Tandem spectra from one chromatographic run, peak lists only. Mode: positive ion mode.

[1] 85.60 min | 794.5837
184.0733 46
185.0401 3
199.0380 5
437.3010 5
438.3716 6
439.2057 4
441.3254 3
457.3473 9
459.3004 8
463.3568 4
464.3874 16
495.5925 13
509.5707 5
521.5870 43
522.5541 3
523.5303 100
535.5361 18
537.5832 12
549.5989 47
550.6442 3
551.6163 20
603.6514 3
611.6751 4
639.6156 5
653.6063 45
735.6404 52
776.6527 11
777.7157 19

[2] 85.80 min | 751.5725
272.1138 11
277.2816 13
311.3578 10
364.2520 100
365.3158 64
369.1946 11
387.3085 60
388.3868 72
390.3335 39
391.4136 62
392.3507 14
393.3990 36
413.0936 11
486.3793 16
487.5970 8
495.3743 9
569.7770 12
610.7192 23
627.6934 32
628.5342 27
635.5756 28
645.3818 26
692.1172 13
693.3679 8
708.6288 16
732.8692 11
733.5652 46
734.2262 8

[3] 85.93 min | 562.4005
154.0642 13
173.1156 14
225.2298 23
254.2162 31
262.2657 21
279.3279 27
307.3253 17
342.1697 14
346.3409 15
380.7327 13
381.3900 32
406.4577 20
418.3141 16
435.4294 35
436.8124 45
446.1968 31
448.1383 16
464.5536 15
481.2108 22
506.4724 14
515.4040 27
518.3344 14
526.3396 52
527.3608 23
535.3311 17
541.1959 49
544.6917 100
545.4607 100

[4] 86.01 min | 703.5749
184.0368 100
339.4121 2
340.3015 3
364.2917 9
365.3565 12
605.7567 3
685.5988 13
695.0176 3

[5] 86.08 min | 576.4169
135.0872 10
140.1866 9
245.2415 10
265.2286 23
266.2448 40
295.3189 14
310.2708 11
313.2270 9
314.2968 26
339.3241 31
352.2961 9
356.2079 13
385.2647 18
405.4219 12
444.3499 10
475.4674 13
486.2695 21
489.1436 19
501.4615 10
516.1483 10
517.3347 9
523.5837 17
526.4508 10
530.3456 11
546.6640 12
558.5743 81
559.6171 100
567.8553 9

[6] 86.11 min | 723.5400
269.1956 4
299.1145 9
359.1089 4
360.2473 5
364.2789 12
365.3331 23
369.0473 3
425.3506 2
466.4245 4
550.9681 2
577.5915 10
597.3922 3
599.5242 100
600.2042 11
604.8777 3
608.5364 4
625.7139 6
641.4974 3
647.9383 7
651.7725 4
664.6667 11
704.3544 2
705.5464 6
706.6380 23

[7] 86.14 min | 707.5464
183.0976 4
184.0270 100
185.0044 32
186.2185 7
190.1976 4
220.9532 4
437.3524 3
441.3029 3
453.4018 4
521.5305 3
556.6194 5
561.7566 15
565.1644 3
571.1834 4
579.5529 6
580.5194 5
581.5526 3
583.6154 20
587.6688 4
592.5428 14
595.3915 5
606.6107 8
616.7231 3
639.5127 3
665.3649 6
679.6882 4
689.5777 18
691.2748 7

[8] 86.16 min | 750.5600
184.1816 3
231.1068 3
359.2805 8
361.3060 25
364.2611 100
365.2381 4
366.2704 4
385.3616 3
386.3539 3
387.3131 51
390.3663 66
392.3390 34
467.3392 3
501.5068 2
507.9424 3
514.3596 3
607.6913 3
609.5526 20
626.6124 13
666.7757 3
693.1976 3
697.4818 4
706.5954 2
707.6609 13
723.7408 3
732.6828 46
733.4681 6
742.3829 3

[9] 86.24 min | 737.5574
185.1351 13
263.2549 100
301.1795 8
302.1838 6
303.1490 18
319.2030 6
419.1936 9
435.2989 7
444.3586 9
457.2827 7
473.5580 12
475.3383 22
492.6711 11
518.5927 8
519.4456 8
520.4257 9
552.6718 13
591.5626 9
601.4206 31
613.7139 28
621.4312 10
650.7522 6
663.6965 11
669.3609 8
677.4553 7
679.5746 16
719.7734 49
720.4603 9

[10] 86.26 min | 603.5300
135.1320 8
149.1428 7
161.1392 3
163.1956 4
165.1442 4
191.2229 3
237.2265 5
247.2507 15
263.2548 16
265.2256 100
267.3264 8
291.2649 7
305.3591 3
313.3751 4
319.3133 11
321.2859 34
325.2896 4
333.2636 5
339.3722 6
341.2795 49
341.8985 6
347.3064 4
519.4489 6
529.6805 22
530.8253 3
547.5237 6
585.6039 10
586.6055 4

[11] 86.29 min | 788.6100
184.0211 100
184.9227 13
185.9315 3
413.0658 3
432.3671 3
504.4111 10
505.5045 4
531.6270 7
533.3848 2
545.5925 3
573.8193 2
603.6531 49
606.9093 5
607.5270 8
647.6394 8
648.6566 7
680.3387 2
703.5251 3
728.5099 2
729.6434 19
730.5259 7
745.7335 11
753.4187 2
770.5712 7
771.6477 8

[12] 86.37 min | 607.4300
132.1034 3
247.2886 2
249.2514 7
265.2697 18
267.3274 13
268.2908 8
269.2950 3
321.3413 3
322.3183 3
351.4300 2
495.3362 9
532.6146 5
533.7095 3
547.4347 2
551.4156 100
552.1353 3
589.3751 11
590.5407 4
598.5196 3

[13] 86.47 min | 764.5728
183.9696 30
224.1567 8
378.3139 13
387.4114 12
404.3683 7
437.3642 11
447.2568 6
457.4518 7
467.4201 8
479.4944 8
493.6746 31
507.6797 11
508.5862 10
521.5201 47
535.5963 8
577.5328 12
579.7742 12
623.6791 100
636.5507 7
640.6673 7
663.4824 18
679.7121 9
705.6743 17
721.7060 18
742.0219 8
746.5735 7
747.5241 43
749.2733 7

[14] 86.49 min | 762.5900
184.0307 100
185.0409 23
186.0982 2
228.8383 2
300.8077 2
378.4561 2
385.2848 3
491.0346 2
505.3848 7
577.5643 29
621.6612 6
638.6592 3
719.5435 2
744.5348 7
745.4645 4

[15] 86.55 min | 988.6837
380.1870 9
513.4393 7
529.5599 8
577.6693 11
578.6962 8
581.4175 13
603.5461 7
605.7382 14
627.5092 8
629.6168 9
669.6368 16
687.7411 7
691.8840 14
705.8217 8
715.7848 15
717.9744 19
725.2744 8
732.6040 8
768.7797 10
852.7148 30
857.6469 13
876.5172 8
903.6107 100
906.4319 7
916.5987 10
952.8583 9
955.1744 8
972.3173 8

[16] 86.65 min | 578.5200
123.1349 5
135.0776 11
138.1749 3
219.2017 4
237.2850 6
238.1934 5
239.2917 20
240.2505 11
263.2622 4
265.2883 43
266.3103 36
267.2667 4
284.2902 4
321.3319 5
322.3499 8
327.0859 3
341.0403 7
476.5284 4
482.4333 3
493.4060 4
504.4503 7
505.3952 4
542.7628 6
560.4831 11
561.5176 14
563.1261 7
570.0198 15
578.5181 100

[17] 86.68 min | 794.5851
95.0851 3
118.0793 2
135.0758 3
160.1077 3
184.0732 100
198.9740 10
225.0241 2
234.0392 2
464.2177 3
523.4695 3
526.3642 3
560.5955 3
685.1993 2
764.4109 2

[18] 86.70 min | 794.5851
184.1182 46
199.0323 6
236.1060 5
437.3759 9
438.3515 9
457.3843 13
459.2980 16
463.4404 5
465.3211 4
466.2714 4
482.5365 4
483.2495 4
495.5651 14
507.5392 6
521.5408 44
522.6993 6
523.5178 100
535.5850 16
537.6358 8
549.6704 47
551.5348 15
611.6119 5
653.7398 64
735.6305 52
737.1153 4
752.0065 4
776.5330 15
777.7010 20

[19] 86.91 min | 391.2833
97.0293 4
113.0940 70
133.1123 4
148.9939 73
149.8517 3
165.1971 3
167.0887 19
177.1178 5
195.1347 14
203.2297 3
247.1939 3
261.1683 88
279.1480 100
285.3322 7
293.3339 5
303.3454 4
304.1889 3
309.2689 4
315.3591 2
331.2881 4
333.4090 3
334.2592 3
347.4024 5
348.0604 3
349.3307 3
355.4258 2
373.3265 20
374.2108 8

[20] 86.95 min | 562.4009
198.1844 7
217.1383 10
235.2719 9
256.2579 8
263.2824 7
287.2697 11
288.2574 13
290.3408 8
300.2712 11
307.2818 10
320.3307 9
334.1973 8
398.4226 14
418.4220 7
427.1569 27
430.5124 8
450.5015 19
477.1743 14
488.5810 10
499.1085 10
502.2381 22
504.1710 21
508.4110 14
526.5560 7
527.4652 9
533.4437 14
544.5487 100
545.3636 31

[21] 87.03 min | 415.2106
117.1072 2
119.0571 100
126.9902 11
133.0264 2
247.1105 3
277.1770 4
279.1621 5
295.1453 26
326.6630 3
396.7953 3
397.3980 7

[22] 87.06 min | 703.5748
184.0311 100
184.8253 2
339.3773 2
340.3755 4
364.3512 12
365.4021 4
643.6168 3
685.6077 15
686.9008 2

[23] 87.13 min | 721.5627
184.0485 71
185.0430 17
185.9099 6
342.3438 3
387.4708 6
438.1587 6
462.4385 7
465.0869 6
469.3586 8
473.2520 3
543.4805 6
564.3087 8
576.5395 5
581.4420 5
592.1209 8
594.3773 19
595.4771 100
597.6565 47
605.4471 14
606.5518 89
608.3871 5
623.6923 4
633.2806 7
636.5154 9
661.5972 40
685.4938 12
703.6531 11
704.5491 41

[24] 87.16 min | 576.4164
237.2719 33
239.1962 8
247.2717 10
258.2661 10
264.2522 18
266.2256 13
303.2442 10
305.2372 17
320.3585 15
334.0871 8
339.3345 15
340.3455 12
427.4220 8
430.9848 11
457.4252 9
461.2953 8
475.3434 21
482.5190 12
503.5065 14
514.5999 10
517.4841 9
525.9529 15
532.4960 26
547.3385 8
557.7973 10
558.7107 100
559.6054 79
567.9625 13

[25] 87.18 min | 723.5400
231.2667 2
359.1656 2
364.3527 5
365.3466 6
467.4907 2
489.1744 2
577.5701 6
582.5793 3
597.4488 3
599.5898 100
608.3436 3
625.5726 19
643.2343 4
651.8053 4
664.5239 13
680.3214 5
687.7036 2
705.5480 11
706.5610 5

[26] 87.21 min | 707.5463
184.0237 100
185.0510 20
186.1815 3
256.2956 3
267.9751 2
369.2637 2
407.3117 3
410.3713 4
422.4493 3
423.3904 4
454.2843 5
479.5125 4
515.2553 2
550.7186 2
561.6306 6
581.5167 8
583.6155 7
586.6941 2
592.5002 9
647.5957 2
651.3250 3
680.1765 7
689.5891 11
690.5678 3
695.4797 3

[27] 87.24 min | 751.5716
173.0796 7
359.2394 7
360.3752 9
361.3243 10
364.3317 100
365.4089 56
387.4636 10
388.3949 34
390.3768 38
391.3545 63
392.3622 10
405.4056 10
444.0396 8
454.4684 7
479.4905 9
494.5444 11
519.4265 8
610.5190 7
621.6327 8
622.6068 7
627.6597 28
628.7124 14
653.5639 13
663.4706 13
709.7994 7
715.4468 8
733.6095 65
734.4649 13

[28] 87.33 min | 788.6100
184.0166 100
185.0808 4
186.0968 4
517.3939 2
545.6901 3
547.4431 3
603.6673 60
605.7375 2
606.5248 4
607.8088 3
647.6422 11
648.7958 3
729.6237 32
745.6411 7
746.6960 4
770.9328 9
771.8348 5
780.2742 4

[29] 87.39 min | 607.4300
135.1029 2
137.0479 4
223.0547 2
248.2581 5
265.2806 19
266.2447 19
267.2249 18
268.2740 4
269.2940 2
303.2349 2
321.2675 6
322.3994 5
323.3515 3
495.3065 6
532.6760 8
551.3783 100
589.1223 3
589.7731 4
590.5493 3
598.6476 8

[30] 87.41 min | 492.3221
254.2463 2
275.0541 3
331.3981 2
346.1924 2
349.2904 3
384.2634 2
391.2686 2
403.1563 4
419.4071 2
432.1812 3
436.2127 21
446.2359 3
447.4373 2
454.8962 4
464.3619 2
473.5754 7
474.5049 18
475.3923 100
483.5589 16
484.2277 5

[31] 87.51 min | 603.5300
135.1175 7
137.1334 5
149.1112 4
163.2101 9
165.1378 7
175.1935 4
177.1526 6
187.1591 5
191.2389 4
235.2088 6
246.0484 4
247.2060 25
249.2378 4
265.2161 100
281.3035 5
319.3649 15
320.6811 6
321.3848 20
322.2973 4
339.3844 9
341.2750 73
347.3993 7
463.6537 4
519.2144 9
529.5816 24
547.5690 8
585.6363 15
586.6131 23

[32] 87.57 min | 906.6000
184.0504 7
283.2964 12
287.0313 12
288.9483 7
371.2452 5
487.4214 6
537.5093 9
549.3494 8
578.6392 8
605.6926 34
608.0323 10
623.8369 5
633.5903 7
635.6705 15
637.6721 9
646.5342 26
663.7212 12
726.8627 15
746.6374 7
747.8299 6
770.6811 13
782.6541 6
789.7598 9
819.6714 11
821.7001 100
848.0247 28
871.6189 7
889.8071 20

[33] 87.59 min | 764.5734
184.0892 17
265.2490 7
313.1886 4
359.1145 6
366.2448 9
370.3339 6
378.3301 20
387.3815 7
435.2753 9
467.4671 5
473.4337 8
492.5659 5
493.5249 53
507.4675 15
519.4243 4
521.4404 18
537.3827 8
547.6533 6
579.7249 19
584.7023 5
603.6001 6
620.5023 5
623.5722 100
641.5991 8
705.6045 24
721.8884 10
746.6998 29
747.6801 9

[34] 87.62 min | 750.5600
283.3053 6
342.2857 4
359.2946 8
361.4460 13
364.2301 100
365.1414 12
387.4233 53
390.3466 63
391.3381 4
392.3334 27
421.2538 4
443.3696 3
479.4435 7
507.5927 8
533.5356 4
577.7361 5
599.6133 3
609.6668 26
610.6414 4
613.7355 4
626.6082 15
652.6904 5
658.4446 4
689.6763 10
707.5685 20
722.7385 4
732.4667 45
733.5148 4

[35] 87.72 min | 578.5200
123.9098 11
135.1109 13
137.0583 9
151.1270 15
177.1688 7
221.2521 8
237.2467 18
239.1469 69
240.2632 58
247.3031 33
248.2942 31
255.2299 9
256.2774 10
265.2252 100
266.2519 60
298.6942 12
313.3060 20
321.3270 33
322.3416 24
341.3653 7
453.3790 14
463.4203 9
504.6569 27
533.5918 18
543.4520 8
560.5508 33
561.7545 58
569.7292 20

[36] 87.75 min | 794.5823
184.0141 36
199.0200 4
457.2620 9
459.3600 4
463.3521 6
464.3973 4
493.4540 4
494.8130 6
495.5060 18
508.5470 5
509.5423 5
521.5202 45
523.6017 100
535.4510 5
537.6127 13
549.5993 37
551.4203 13
563.6578 7
611.6483 5
653.7064 44
734.7511 3
735.6930 50
736.8331 4
751.5670 4
775.6666 3
776.5527 9
777.8066 14
794.5932 46

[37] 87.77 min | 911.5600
282.9652 32
286.9951 3
443.3676 2
629.6838 17
649.7482 5
650.6346 7
651.5461 100
669.7137 4

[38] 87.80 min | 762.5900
184.0226 100
185.0220 28
186.1836 9
378.2549 7
385.4493 3
505.3983 2
516.4818 2
565.3329 2
577.6572 31
621.6892 6
627.6903 2
719.5570 7
744.7905 3

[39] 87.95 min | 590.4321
137.1062 3
220.2644 3
236.2433 5
237.1665 4
264.1458 4
265.2630 8
268.2502 2
339.3257 4
351.3000 2
352.2810 3
383.2463 3
423.0749 4
447.5178 2
477.6799 3
505.5948 3
516.7817 3
529.9753 4
532.7894 3
535.3022 5
548.5435 3
555.2392 12
557.6608 4
572.7909 21
573.5731 100
578.1176 2
581.8171 5

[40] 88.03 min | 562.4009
147.9981 8
221.0849 10
229.2009 20
256.3151 17
281.1578 9
287.1042 17
293.2638 10
295.3395 12
326.3027 9
341.6730 8
343.2122 12
345.1591 13
352.4261 10
377.3736 12
432.4997 13
437.0794 23
444.2903 31
467.6908 18
475.1982 67
477.2773 30
487.2596 8
518.1198 20
527.3330 15
534.6650 14
540.6155 28
544.6221 100
545.2960 78
554.1493 28

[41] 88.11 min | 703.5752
184.0244 100
184.9330 3
364.2493 10
365.3157 8
463.3752 2
605.5610 2
685.6475 23
686.9044 2

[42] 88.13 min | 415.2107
119.0746 100
127.0628 8
133.0549 8
247.0657 2
277.1583 7
279.2382 2
295.1529 20
302.1269 3
397.3691 7

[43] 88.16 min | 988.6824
232.2309 7
251.7774 4
393.8522 4
441.6660 10
452.7848 8
495.5771 6
601.7173 11
629.7094 4
635.9343 13
658.6227 4
659.8037 16
707.4281 4
715.8838 9
725.6496 20
729.7797 21
794.6129 5
816.6183 5
821.7145 16
853.1092 8
866.5707 7
901.8630 11
903.6707 100
910.6217 8
927.7167 13
946.5275 21
970.9692 13
972.1193 10

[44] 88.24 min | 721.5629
184.0655 69
185.1111 5
289.2977 5
325.2851 3
342.9271 4
450.4293 2
464.2388 7
469.1249 5
469.8320 9
493.5855 4
547.4917 4
548.5407 6
575.5125 5
579.6902 3
580.6642 2
581.4605 6
595.4341 100
597.7229 14
601.8334 9
605.8370 6
606.5477 52
615.8596 6
623.6766 17
661.5665 11
675.7640 2
702.9647 8
703.7518 17
704.6425 14

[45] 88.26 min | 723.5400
173.1244 2
184.0476 2
364.2946 4
365.4068 9
387.2644 3
413.2192 2
473.4305 3
485.4067 2
506.4073 2
577.6401 10
596.7429 2
597.4183 2
599.6415 100
603.4799 2
608.6343 3
625.6770 14
636.4321 3
664.6757 12
679.5214 2
680.5198 2
686.1743 2
705.5575 9
706.5999 7

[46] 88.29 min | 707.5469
167.1872 3
184.0193 100
185.0047 12
186.0393 3
352.4279 3
450.5130 3
465.5078 2
495.1053 3
516.4589 3
561.6460 3
575.5752 2
578.7189 2
581.5420 6
583.6148 6
587.7006 3
591.3633 2
592.4253 6
598.4535 3
601.8902 8
606.6387 3
609.4289 5
620.4909 3
626.4462 4
648.1423 7
689.6199 16
690.9151 8

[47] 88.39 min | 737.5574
211.0645 6
227.1350 7
235.0385 6
263.2952 100
267.2710 6
283.3320 14
339.4189 7
386.2986 6
475.3698 39
494.5952 9
515.5931 5
520.3341 8
572.7651 5
583.9810 9
591.6549 7
593.6829 5
601.7318 41
604.7378 8
611.4778 11
613.6641 20
617.7677 8
639.6907 8
648.6721 8
663.5306 29
664.2191 9
680.3412 5
707.9205 7
719.9295 31

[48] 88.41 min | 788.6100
184.0110 100
184.9709 5
269.3351 2
532.4335 2
603.6050 38
647.6089 7
729.5476 10
730.5911 3
745.7216 8
771.5883 8

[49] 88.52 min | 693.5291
178.0010 24
184.0451 100
185.1243 44
231.1895 29
233.2511 13
292.9355 11
327.8362 26
346.6713 18
357.4126 27
443.7437 32
450.6930 14
476.2045 10
495.5036 15
505.4739 15
528.9291 26
553.2672 10
556.7326 23
569.9707 40
602.3570 34
604.6377 8
613.4342 22
628.1031 16
631.6985 19
633.7203 12
637.4795 10
659.3615 22
675.5763 48
676.6630 24

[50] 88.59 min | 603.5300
133.1459 3
135.1585 5
147.0417 3
149.1166 7
151.1546 5
163.1636 6
195.1620 3
203.2323 3
247.2980 19
263.2545 15
265.2086 100
266.1062 7
267.2356 4
305.2374 3
313.3311 4
319.2375 13
321.2738 20
325.3791 4
333.2191 3
339.3957 9
341.3889 44
347.3766 3
511.5375 5
529.5831 19
543.7196 3
547.5657 9
585.4895 7
586.4910 4

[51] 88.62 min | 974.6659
235.1830 11
570.3590 12
583.3852 13
603.6913 19
622.1362 11
627.6396 100
630.4377 31
650.8340 20
655.6492 38
658.5366 14
675.7196 34
677.8416 14
689.8129 21
703.7187 34
709.4493 12
710.6741 29
721.8002 14
753.5467 10
784.7913 10
796.8284 25
838.7021 32
873.5379 21
886.1608 15
889.7270 60
898.9066 21
916.8401 10
956.9518 48
958.0085 22

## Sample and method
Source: Homo sapiens
Acquired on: LTQ Orbitrap Velos
Preparation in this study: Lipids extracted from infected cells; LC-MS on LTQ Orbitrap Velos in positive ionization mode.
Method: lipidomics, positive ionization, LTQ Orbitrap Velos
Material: cells
Dose: MOI 5
Treatment: mock infection
Time: 48 h post-infection
Strain: 2B4
Study: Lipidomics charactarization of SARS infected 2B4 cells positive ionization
